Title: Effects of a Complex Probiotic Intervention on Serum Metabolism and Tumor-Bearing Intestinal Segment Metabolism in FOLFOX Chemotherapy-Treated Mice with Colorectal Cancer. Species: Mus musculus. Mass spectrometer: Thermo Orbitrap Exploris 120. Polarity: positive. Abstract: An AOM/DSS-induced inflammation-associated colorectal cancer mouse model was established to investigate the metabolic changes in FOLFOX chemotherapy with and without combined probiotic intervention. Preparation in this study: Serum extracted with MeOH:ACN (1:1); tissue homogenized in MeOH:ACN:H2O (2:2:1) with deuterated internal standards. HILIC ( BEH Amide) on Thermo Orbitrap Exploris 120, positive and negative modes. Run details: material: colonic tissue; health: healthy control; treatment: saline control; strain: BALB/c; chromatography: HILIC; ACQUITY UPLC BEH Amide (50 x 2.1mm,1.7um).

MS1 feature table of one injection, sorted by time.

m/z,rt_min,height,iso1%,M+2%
332.193,3.47,4.9e5,-,-
274.140,3.47,4.2e5,-,-
159.996,3.47,3.5e5,-,-
266.076,3.47,3.5e5,-,-
102.066,3.47,3.1e5,-,-
157.097,3.47,2.3e5,-,-
190.144,3.48,2.4e6,9,-
99.055,3.48,1.3e6,-,-
130.097,3.48,6.5e5,-,-
176.103,3.48,5.1e5,-,-
281.150,3.48,4.6e5,-,-
464.262,3.48,4.0e5,-,-
246.119,3.48,3.8e5,-,-
389.215,3.48,3.5e5,-,-
125.082,3.48,2.9e5,-,-
104.066,3.48,2.6e5,-,-
244.129,3.49,3.7e6,9,-
131.081,3.49,5.9e5,-,-
190.993,3.49,5.4e5,-,-
230.084,3.49,5.1e5,-,-
148.097,3.49,5.0e5,-,-
194.118,3.49,2.5e5,-,-
156.102,3.49,2.5e5,-,-
166.053,3.50,1.3e6,-,-
246.108,3.50,8.3e5,-,-
142.134,3.50,8.2e5,-,-
212.974,3.50,5.5e5,-,-
220.093,3.50,4.0e5,-,-
184.920,3.50,3.0e5,-,-
242.075,3.50,3.0e5,-,-
218.139,3.50,2.7e5,-,-
217.991,3.50,2.6e5,-,-
70.065,3.50,2.6e5,-,-
264.057,3.50,2.4e5,-,-
210.017,3.50,2.3e5,-,-
146.165,3.51,2.8e6,-,-
114.066,3.51,1.7e6,-,-
72.081,3.51,1.5e6,-,-
206.048,3.51,1.5e6,-,-
89.107,3.51,1.3e6,-,-
74.096,3.51,1.0e6,-,-
284.160,3.51,9.5e5,-,-
288.166,3.51,5.7e5,-,-
132.066,3.51,4.9e5,-,-
156.149,3.51,4.4e5,-,-
74.060,3.51,4.0e5,-,-
124.087,3.51,3.9e5,-,-
119.118,3.51,3.7e5,-,-
84.081,3.51,3.4e5,-,-
199.119,3.51,2.8e5,-,-
270.156,3.51,2.7e5,-,-
247.165,3.51,2.7e5,-,-
231.145,3.51,2.7e5,-,-
178.107,3.52,3.5e6,7,-
332.095,3.52,2.6e6,10,-
174.087,3.52,1.7e6,7,-
310.113,3.52,1.6e6,-,-
354.077,3.52,1.6e6,-,-
230.113,3.52,1.6e6,-,-
116.070,3.52,1.4e6,-,-
274.092,3.52,1.3e6,-,-
275.135,3.52,8.3e5,-,-
215.139,3.52,7.7e5,-,-
292.102,3.52,7.1e5,-,-
175.108,3.52,5.8e5,-,-
289.187,3.52,5.4e5,-,-
306.159,3.52,4.4e5,-,-
88.112,3.52,4.0e5,-,-
257.124,3.52,2.7e5,-,-
202.107,3.52,2.7e5,-,-
232.154,3.52,2.4e5,-,-
129.102,3.52,2.3e5,-,-
278.076,3.54,3.1e6,9,-
160.108,3.54,2.5e6,-,-
253.015,3.54,2.0e6,-,-
213.022,3.54,1.8e6,-,-
204.003,3.54,1.3e6,-,-
273.043,3.54,1.2e6,-,-
295.025,3.54,9.1e5,-,-
379.007,3.54,7.6e5,-,-
318.986,3.54,7.3e5,-,-
224.068,3.54,7.3e5,-,-
255.145,3.54,6.7e5,-,-
375.235,3.54,6.2e5,-,-
358.197,3.54,3.9e5,-,-
234.133,3.54,3.8e5,-,-
102.055,3.54,3.7e5,-,-
231.109,3.54,3.6e5,-,-
344.181,3.54,3.5e5,-,-
298.000,3.54,3.3e5,-,-
127.123,3.54,2.4e5,-,-
268.989,3.54,2.3e5,-,-
173.103,3.54,2.3e5,-,-
169.058,3.55,3.8e6,-,-
359.091,3.55,2.7e6,-,-
101.071,3.55,1.5e6,-,-
431.128,3.55,1.2e6,-,-
294.050,3.55,8.1e5,-,-
207.014,3.55,7.6e5,-,-
381.073,3.55,7.1e5,-,-
315.166,3.55,4.9e5,-,-
244.100,3.55,4.2e5,-,-
276.018,3.55,3.9e5,-,-
385.256,3.55,3.5e5,-,-
260.124,3.55,3.5e5,-,-
210.112,3.55,3.3e5,-,-
709.345,3.55,3.2e5,-,-
521.283,3.55,3.1e5,-,-
85.048,3.55,2.8e5,-,-
151.048,3.55,2.3e5,-,-
318.065,3.56,1.6e6,-,-
159.168,3.56,7.8e5,-,-
185.032,3.56,7.4e5,-,-
97.076,3.56,6.3e5,-,-
203.150,3.56,6.2e5,-,-
172.097,3.56,5.9e5,-,-
340.047,3.56,5.8e5,-,-
105.068,3.56,4.2e5,-,-
80.049,3.56,3.3e5,-,-
486.115,3.56,3.2e5,-,-
150.014,3.57,1.7e6,-,-
345.076,3.57,8.0e5,-,-
277.038,3.57,7.6e5,-,-
158.117,3.57,6.4e5,-,-
359.203,3.57,6.2e5,-,-
202.144,3.57,6.1e5,-,-
109.102,3.57,5.2e5,-,-
232.017,3.57,4.5e5,-,-
209.128,3.57,4.3e5,-,-
88.039,3.57,3.7e5,-,-
212.092,3.57,3.6e5,-,-
299.020,3.57,3.2e5,-,-
444.256,3.57,3.1e5,-,-
253.999,3.57,3.0e5,-,-
255.978,3.57,2.9e5,-,-
73.059,3.57,2.8e5,-,-
472.100,3.57,2.4e5,-,-
171.995,3.57,2.3e5,-,-
445.089,3.57,2.3e5,-,-
177.025,3.58,3.1e6,4,-
83.060,3.58,2.4e6,5,-
255.097,3.58,1.9e6,-,-
276.155,3.58,1.2e6,-,-
247.129,3.58,1.1e6,-,-
304.049,3.58,6.1e5,-,-
261.119,3.58,5.7e5,-,-
218.150,3.58,5.4e5,-,-
87.055,3.58,4.3e5,-,-
283.100,3.58,3.6e5,-,-
331.209,3.58,3.6e5,-,-
152.070,3.58,3.1e5,-,-
216.134,3.58,3.0e5,-,-
205.118,3.58,3.0e5,-,-
217.155,3.58,2.9e5,-,-
90.091,3.58,2.9e5,-,-
331.060,3.58,2.8e5,-,-
238.999,3.58,2.5e5,-,-
745.421,3.59,2.7e6,36,-
182.081,3.59,2.3e6,-,-
283.083,3.59,2.3e6,12,-
244.075,3.59,2.2e6,9,-
261.101,3.59,2.0e6,-,-
231.170,3.59,1.8e6,-,-
188.176,3.59,1.7e6,-,-
262.129,3.59,1.5e6,-,-
199.048,3.59,1.3e6,-,-
304.198,3.59,1.2e6,-,-
299.057,3.59,1.0e6,-,-
95.060,3.59,9.6e5,-,-
297.144,3.59,8.5e5,-,-
174.112,3.59,7.6e5,-,-
203.114,3.59,6.7e5,-,-
131.081,3.59,6.3e5,-,-
220.106,3.59,6.1e5,-,-
288.228,3.59,5.6e5,-,-
157.083,3.59,4.0e5,-,-
123.055,3.59,4.0e5,-,-
319.197,3.59,3.8e5,-,-
145.097,3.59,3.4e5,-,-
236.080,3.59,2.9e5,-,-
341.181,3.59,2.4e5,-,-
243.012,3.60,1.3e6,-,-
406.132,3.60,1.2e6,17,-
213.098,3.60,1.0e6,-,-
132.102,3.60,9.3e5,-,-
221.030,3.60,8.2e5,-,-
257.161,3.60,6.5e5,-,-
422.106,3.60,4.6e5,-,-
212.064,3.60,3.6e5,-,-
166.086,3.60,2.9e5,-,-
190.082,3.60,2.6e5,-,-
337.981,3.60,2.5e5,-,-
232.118,3.60,2.3e5,-,-
301.151,3.61,2.1e6,-,-
147.114,3.61,1.1e6,-,-
165.051,3.61,7.5e5,-,-
202.071,3.61,5.7e5,-,-
272.125,3.61,5.3e5,-,-
210.076,3.61,4.7e5,-,-
260.197,3.61,4.5e5,-,-
171.113,3.61,4.2e5,-,-
284.135,3.61,3.5e5,-,-
338.182,3.61,3.3e5,-,-
294.108,3.61,2.8e5,-,-
234.046,3.61,2.6e5,-,-
226.107,3.61,2.6e5,-,-
388.230,3.61,2.5e5,-,-
330.189,3.61,2.5e5,-,-
430.241,3.61,2.5e5,-,-
277.151,3.63,1.2e6,-,-
171.088,3.63,1.1e6,-,-
172.133,3.63,7.7e5,-,-
246.181,3.63,7.4e5,-,-
389.215,3.63,6.1e5,-,-
345.224,3.63,5.2e5,-,-
373.219,3.63,3.9e5,-,-
186.149,3.63,3.7e5,-,-
196.097,3.63,3.6e5,-,-
259.140,3.63,3.3e5,-,-
317.193,3.63,3.1e5,-,-
270.120,3.63,2.9e5,-,-
371.113,3.63,2.6e5,-,-
274.187,3.64,2.4e6,-,-
385.129,3.64,1.9e6,-,-
213.123,3.64,1.3e6,9,-
156.077,3.64,1.1e6,-,-
228.001,3.64,1.1e6,-,-
225.207,3.64,1.1e6,-,-
174.149,3.64,9.1e5,-,-
144.982,3.64,8.6e5,-,-
91.050,3.64,8.2e5,-,-
171.149,3.64,6.9e5,-,-
128.071,3.64,4.9e5,-,-
140.002,3.64,4.3e5,-,-
188.128,3.64,3.7e5,-,-
228.997,3.64,2.7e5,-,-
190.119,3.64,2.6e5,-,-
146.165,3.65,2.6e6,-,-
184.037,3.65,1.5e6,-,-
190.107,3.65,1.4e6,-,-
434.189,3.65,1.2e6,-,-
166.026,3.65,1.0e6,-,-
184.133,3.65,6.4e5,-,-
206.019,3.65,4.7e5,-,-
136.062,3.65,2.9e5,-,-
100.076,3.66,8.4e5,-,-
161.130,3.67,3.1e6,-,-
86.098,3.68,9.8e5,-,-
85.813,3.69,3.4e6,-,-
912.358,3.69,2.4e6,-,-
98.986,3.69,1.6e6,-,-
88.497,3.69,1.6e6,-,-
240.100,3.69,1.3e6,-,-
166.064,3.69,9.7e5,-,-
88.256,3.70,3.4e6,-,-
740.288,3.70,2.5e6,-,-
802.282,3.70,2.2e6,-,-
124.998,3.70,1.9e6,-,-
98.983,3.70,1.3e6,-,-
541.209,3.70,1.2e6,-,-
88.367,3.70,8.0e5,-,-
283.111,3.71,3.6e6,-,-
361.088,3.71,3.6e6,-,-
522.203,3.71,2.7e6,-,-
225.100,3.71,2.1e6,-,-
545.180,3.71,1.8e6,-,-
71.073,3.71,1.8e6,-,-
86.096,3.71,1.6e6,-,-
161.130,3.71,1.3e6,-,-
71.074,3.71,8.0e5,-,-
176.092,3.71,6.9e5,-,-
244.094,3.72,2.1e6,-,-
404.131,3.72,1.9e6,-,-
274.188,3.72,1.5e6,-,-
227.081,3.72,1.1e6,-,-
304.161,3.75,3.5e6,-,-
136.064,3.75,3.5e6,-,-
480.155,3.75,2.0e6,-,-
240.087,3.75,2.0e6,-,-
905.193,3.75,1.7e6,-,-
153.071,3.75,1.7e6,-,-
89.055,3.75,1.7e6,-,-
320.036,3.75,1.4e6,-,-
439.105,3.75,1.2e6,-,-
635.325,3.75,1.2e6,-,-
318.167,3.75,1.1e6,-,-
107.065,3.75,1.1e6,-,-
189.123,3.75,4.8e5,-,-
84.044,3.76,3.7e6,-,-
254.019,3.76,3.3e6,-,-
690.138,3.76,3.2e6,-,-
195.003,3.76,3.0e6,-,-
102.055,3.76,2.1e6,-,-
549.280,3.76,1.2e6,-,-
334.663,3.76,1.0e6,-,-
375.199,3.76,9.7e5,-,-
571.620,3.76,9.3e5,-,-
336.705,3.76,5.1e5,-,-
193.126,3.76,2.8e5,-,-
475.083,3.77,2.5e6,-,-
578.305,3.77,2.0e6,34,-
712.120,3.77,9.5e5,-,-
497.065,3.77,8.7e5,-,-
197.032,3.77,5.7e5,-,-
242.115,3.77,5.4e5,-,-
215.139,3.77,4.7e5,-,-
405.133,3.77,2.4e5,-,-
175.071,3.78,3.2e6,-,-
83.060,3.78,1.7e6,-,-
159.076,3.78,1.2e6,-,-
372.142,3.78,9.2e5,-,-
198.085,3.78,8.5e5,-,-
192.024,3.78,8.2e5,-,-
181.085,3.78,5.8e5,-,-
198.039,3.78,5.0e5,-,-
186.124,3.78,4.9e5,-,-
345.224,3.78,4.9e5,-,-
440.061,3.78,4.5e5,-,-
206.152,3.78,4.3e5,-,-
570.097,3.78,4.3e5,-,-
157.061,3.78,3.9e5,-,-
160.097,3.78,3.7e5,-,-
426.113,3.78,2.4e5,-,-
226.211,3.78,2.4e5,-,-
281.107,3.78,2.3e5,-,-
176.103,3.79,2.8e6,7,-
192.123,3.79,2.0e6,-,-
333.058,3.79,1.6e6,-,-
246.181,3.79,1.4e6,-,-
284.161,3.79,1.2e6,-,-
178.107,3.79,8.8e5,-,-
234.123,3.79,7.9e5,-,-
249.108,3.79,7.6e5,-,-
203.139,3.79,7.3e5,-,-
371.241,3.79,6.8e5,-,-
355.040,3.79,6.6e5,-,-
437.126,3.79,6.4e5,-,-
346.172,3.79,6.2e5,-,-
377.022,3.79,5.4e5,-,-
385.129,3.79,5.4e5,-,-
246.145,3.79,4.5e5,-,-
204.123,3.79,3.6e5,-,-
322.072,3.79,2.9e5,-,-
170.092,3.80,2.4e6,-,-
168.077,3.80,1.5e6,-,-
447.725,3.80,9.4e5,30,-
415.046,3.80,8.9e5,-,-
346.161,3.80,7.7e5,-,-
435.112,3.80,6.6e5,-,-
265.111,3.80,6.2e5,-,-
148.080,3.80,4.1e5,-,-
288.229,3.80,3.9e5,-,-
214.059,3.80,3.2e5,-,-
116.034,3.80,3.1e5,-,-
328.161,3.80,2.8e5,-,-
328.057,3.80,2.7e5,-,-
288.130,3.80,2.7e5,-,-
270.119,3.80,2.7e5,-,-
289.139,3.80,2.7e5,-,-
178.009,3.81,2.9e6,-,-
336.165,3.81,8.6e5,-,-
602.308,3.81,7.2e5,-,-
332.146,3.81,4.6e5,-,-
176.066,3.81,4.1e5,-,-
284.126,3.81,4.0e5,-,-
347.044,3.81,3.2e5,-,-
384.115,3.82,3.3e6,-,-
358.126,3.82,1.1e6,-,-
333.028,3.82,1.0e6,-,-
534.144,3.82,8.3e5,-,-
537.278,3.82,6.8e5,29,-
88.039,3.82,5.2e5,-,-
242.963,3.82,5.0e5,-,-
355.010,3.82,5.0e5,-,-
349.003,3.82,4.2e5,-,-
245.124,3.82,4.1e5,-,-
229.154,3.82,3.3e5,-,-
333.214,3.82,2.8e5,-,-
370.984,3.82,2.5e5,-,-
346.027,3.82,2.4e5,-,-
740.877,3.83,2.4e6,73,-
314.171,3.83,1.8e6,17,-
174.087,3.83,1.6e6,-,-
271.165,3.83,1.2e6,-,-
133.061,3.83,1.0e6,-,-
199.991,3.83,5.7e5,-,-
193.983,3.83,5.4e5,-,-
176.122,3.83,5.3e5,-,-
345.127,3.83,5.2e5,-,-
213.098,3.83,5.1e5,-,-
357.213,3.83,4.9e5,-,-
255.098,3.83,4.7e5,-,-
373.051,3.83,4.6e5,-,-
323.145,3.83,4.2e5,-,-
346.047,3.83,3.9e5,-,-
403.194,3.83,3.5e5,-,-
416.225,3.83,3.5e5,-,-
387.140,3.83,3.3e5,-,-
473.246,3.83,3.0e5,-,-
364.038,3.83,2.9e5,-,-
